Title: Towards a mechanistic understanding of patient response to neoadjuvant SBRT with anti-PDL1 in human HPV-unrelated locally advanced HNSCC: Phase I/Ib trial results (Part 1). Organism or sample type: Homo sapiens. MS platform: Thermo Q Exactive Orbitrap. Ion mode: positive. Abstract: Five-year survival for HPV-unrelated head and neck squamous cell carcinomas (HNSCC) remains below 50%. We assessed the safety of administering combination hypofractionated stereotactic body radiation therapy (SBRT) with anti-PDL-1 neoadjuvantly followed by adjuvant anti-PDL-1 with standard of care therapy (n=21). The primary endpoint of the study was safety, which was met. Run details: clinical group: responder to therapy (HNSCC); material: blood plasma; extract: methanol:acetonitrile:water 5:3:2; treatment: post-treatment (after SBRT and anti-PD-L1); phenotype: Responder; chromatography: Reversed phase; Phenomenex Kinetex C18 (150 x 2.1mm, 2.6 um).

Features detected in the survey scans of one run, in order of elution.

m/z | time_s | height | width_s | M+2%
135.117 | 45 | 2.9e4 | 9 | -
211.169 | 45 | 2.8e4 | 3 | -
197.117 | 45 | 2.5e4 | 3 | -
235.169 | 45 | 2.3e4 | 2 | -
445.120 | 45 | 1.8e5 | 18 | -
133.968 | 45 | 3.3e4 | 3 | -
374.097 | 45 | 3.2e4 | 7 | -
174.995 | 45 | 2.9e4 | 5 | -
173.071 | 45 | 2.7e4 | 2 | -
269.247 | 45 | 2.7e4 | 3 | -
315.080 | 45 | 2.2e5 | 5 | -
519.138 | 45 | 8.8e4 | 17 | -
381.986 | 45 | 7.3e4 | 7 | -
203.081 | 45 | 6.4e4 | 6 | -
447.117 | 45 | 4.5e4 | 17 | -
120.024 | 45 | 3.2e4 | 5 | -
612.163 | 45 | 3.1e4 | 3 | -
187.133 | 45 | 2.7e4 | 3 | -
359.028 | 45 | 2.7e4 | 4 | -
482.154 | 45 | 2.6e4 | 3 | -
284.266 | 45 | 2.4e4 | 3 | -
227.164 | 45 | 2.4e4 | 4 | -
256.263 | 46 | 2.2e4 | 3 | -
117.103 | 46 | 1.0e5 | 6 | -
189.959 | 46 | 4.6e4 | 2 | -
214.003 | 46 | 4.5e4 | 2 | -
203.975 | 46 | 4.1e4 | 2 | -
158.961 | 46 | 3.2e4 | 2 | -
111.985 | 46 | 3.0e4 | 2 | -
172.977 | 47 | 1.5e5 | 3 | -
128.951 | 47 | 9.3e4 | 3 | -
169.977 | 47 | 5.1e4 | 2 | -
137.096 | 47 | 3.1e4 | 4 | -
140.082 | 47 | 2.3e4 | 3 | -
137.987 | 47 | 4.7e4 | 5 | -
283.919 | 48 | 2.6e5 | 3 | -
299.933 | 48 | 1.2e5 | 3 | -
232.953 | 48 | 1.0e5 | 3 | -
379.899 | 48 | 7.2e4 | 3 | -
233.982 | 48 | 6.4e4 | 3 | -
